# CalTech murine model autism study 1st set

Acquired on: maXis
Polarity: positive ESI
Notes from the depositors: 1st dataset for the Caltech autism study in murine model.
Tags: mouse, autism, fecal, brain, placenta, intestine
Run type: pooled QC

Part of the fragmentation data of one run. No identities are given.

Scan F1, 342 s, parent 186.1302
very strong: 163.116
strong: 98.976; 145.103; 186.132
medium: 102.966; 127.091; 146.994; 162.002; 162.989; 164.114; 176.018
weak: 117.074; 140.005; 141.067; 146.094; 155.057; 157.051; 159.003; 163.016; 163.066; 174.107; 181.136

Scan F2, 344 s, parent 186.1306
very strong: 163.116
strong: 127.091; 145.103; 146.019; 164.028; 186.130
medium: 98.983; 116.987; 143.012; 164.061; 167.091; 176.021; 181.034
weak: 93.040; 113.964; 127.065; 144.989; 162.056; 162.984; 163.089; 165.010; 175.065

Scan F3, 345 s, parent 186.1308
very strong: 163.115
strong: 164.034; 186.133
medium: 98.976; 116.982; 120.014; 121.035; 139.983; 139.995; 146.015; 146.064; 158.013; 161.968; 164.121; 172.008; 176.006; 176.043; 180.979; 181.030; 181.111; 182.123; 183.077

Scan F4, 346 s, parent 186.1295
very strong: 163.113
strong: 127.093; 145.106; 186.130
medium: 75.025; 98.975; 140.001; 144.988; 159.012; 163.015; 165.110; 176.024; 181.013; 181.124
weak: 81.039; 104.993; 113.962; 117.951; 117.978; 134.986; 137.036; 164.062

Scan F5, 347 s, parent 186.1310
very strong: 163.116
strong: 158.015; 164.060
medium: 84.960; 98.976; 102.970; 120.978; 122.018; 128.982; 140.004; 144.998; 145.103; 164.028; 165.009; 170.007; 186.128
weak: 99.063; 146.019; 163.020; 164.114; 176.018; 181.948

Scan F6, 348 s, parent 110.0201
very strong: 87.004
medium: 77.999; 86.010; 90.944; 96.010; 99.013; 110.021

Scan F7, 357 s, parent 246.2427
very strong: 220.014
strong: 83.016; 125.033; 125.129; 135.003; 137.075; 140.997; 147.026; 165.012; 168.981; 175.961; 176.971; 182.973; 183.015; 184.890; 185.956; 206.981; 211.988; 227.067; 235.960; 241.022

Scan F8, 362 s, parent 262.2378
very strong: 262.237
medium: 116.985; 164.100; 209.136; 214.213
weak: 98.984; 135.005; 166.156; 177.952; 180.918; 216.981; 217.099; 227.998

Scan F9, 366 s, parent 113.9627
very strong: 113.963
medium: 100.943
weak: 90.946

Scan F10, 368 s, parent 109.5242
very strong: 87.004
strong: 96.007
medium: 79.020; 86.026; 88.001; 99.011; 99.956; 107.015
weak: 100.089

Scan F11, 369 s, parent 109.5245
very strong: 87.000
strong: 96.009; 98.012
medium: 77.997; 86.006; 90.993; 92.005; 99.015; 99.946

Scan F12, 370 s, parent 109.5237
very strong: 87.004
strong: 96.009
medium: 98.015; 99.006; 104.036
weak: 90.905; 99.945

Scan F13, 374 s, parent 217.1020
very strong: 217.101
medium: 98.973; 133.927; 158.009; 176.024; 182.029; 192.972; 193.017; 194.980; 204.103; 205.016
weak: 83.019; 132.958; 134.888; 153.056; 171.086; 198.150; 209.982; 215.090

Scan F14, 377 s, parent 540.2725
very strong: 233.190
strong: 308.090
medium: 234.190; 498.494
weak: 136.923; 173.075; 207.884; 217.152; 235.193; 245.067; 287.907; 309.095; 397.997; 406.989; 424.971; 442.493; 495.996; 498.735; 507.493; 507.611; 518.011; 531.508

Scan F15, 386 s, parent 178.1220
very strong: 178.120
medium: 119.046; 167.065
weak: 91.053; 98.978; 103.982; 116.970; 117.065; 145.015; 154.935; 156.040; 156.974; 157.079; 159.005; 160.918; 165.034; 169.065

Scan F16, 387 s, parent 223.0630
very strong: 223.060
medium: 140.957; 156.983; 157.101; 159.968; 163.101; 184.218; 202.017; 205.027; 206.159; 206.917; 207.025; 209.041; 220.977
weak: 99.975; 116.983; 133.012; 173.094; 178.118; 192.075; 194.991; 208.029

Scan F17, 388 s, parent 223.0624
very strong: 223.063
medium: 207.032
weak: 107.040; 116.989; 121.067; 135.042; 140.011; 152.141; 159.015; 159.967; 160.004; 163.080; 165.055; 176.038; 182.951; 183.176; 191.001; 198.983; 200.007; 200.973; 206.998; 209.006

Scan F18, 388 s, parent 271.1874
very strong: 271.189
medium: 80.947; 146.096; 175.142; 216.917; 227.172; 239.011; 244.050; 248.998; 253.180; 260.963; 261.099
weak: 162.900; 164.028; 191.003; 201.009; 206.033; 227.894; 247.116; 249.952; 258.022; 266.092

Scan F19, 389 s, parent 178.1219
very strong: 178.125
medium: 116.989; 165.003; 166.034
weak: 98.988; 114.978; 119.051; 127.050; 140.999; 142.971; 157.019; 158.981; 159.012

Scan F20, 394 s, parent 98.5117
very strong: 87.004
strong: 86.004; 95.029; 96.008
medium: 77.998

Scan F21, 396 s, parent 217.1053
very strong: 217.106
medium: 161.878; 173.983; 177.021; 183.041; 198.003; 202.015; 213.006
weak: 133.924; 135.966; 139.999; 140.994; 147.081; 151.934; 158.063; 163.020; 175.002; 176.977; 184.962; 194.003; 195.025; 212.976

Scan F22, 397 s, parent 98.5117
very strong: 96.010
strong: 78.994; 87.003; 88.023
medium: 91.042

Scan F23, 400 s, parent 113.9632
very strong: 113.963
medium: 90.947; 100.944
weak: 90.014

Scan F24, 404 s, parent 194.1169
very strong: 194.114
medium: 99.987; 135.042; 151.948; 192.014
weak: 115.996; 120.997; 129.907; 130.017; 135.936; 149.066; 152.962; 158.990; 160.023; 165.983; 167.032; 168.948; 169.987; 172.974; 177.109; 179.995; 180.996

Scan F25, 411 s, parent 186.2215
very strong: 186.225
medium: 98.980; 102.973; 144.994; 154.047; 155.979; 158.016; 164.030; 164.111; 165.074; 169.083
weak: 85.101; 116.983; 133.973; 134.993; 143.994; 146.017; 146.999; 157.992; 162.999; 168.016; 177.078

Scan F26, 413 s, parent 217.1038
very strong: 217.107
medium: 84.958; 144.993; 162.004; 174.984; 177.017; 177.960; 194.042; 195.006; 214.001
weak: 116.985; 140.001; 151.941; 153.090; 161.096; 173.080; 176.000; 176.017; 189.124; 192.987; 194.935; 209.082

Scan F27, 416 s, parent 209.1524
very strong: 209.154
medium: 84.959; 97.992; 114.955; 137.093; 143.997; 150.064; 196.963
weak: 105.039; 114.055; 120.953; 131.075; 140.079; 149.051; 158.992; 169.093; 179.106; 180.014; 181.960; 190.094; 193.121

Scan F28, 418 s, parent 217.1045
very strong: 217.105
medium: 97.992; 98.977; 135.004; 135.931; 151.934; 162.984; 175.944; 178.028; 187.112; 192.977; 193.017; 194.086; 194.950; 194.968; 195.041; 195.091; 199.127; 203.039; 204.106; 213.006; 213.094

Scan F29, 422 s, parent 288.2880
very strong: 288.292
medium: 106.087; 124.120; 165.112; 186.990; 246.027; 247.038; 278.867
weak: 88.074; 171.019; 178.999; 185.043; 193.995; 204.986; 209.161; 222.094; 228.060; 228.196; 228.988; 229.133; 242.249; 253.223

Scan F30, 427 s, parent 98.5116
very strong: 96.006
strong: 87.002; 97.009
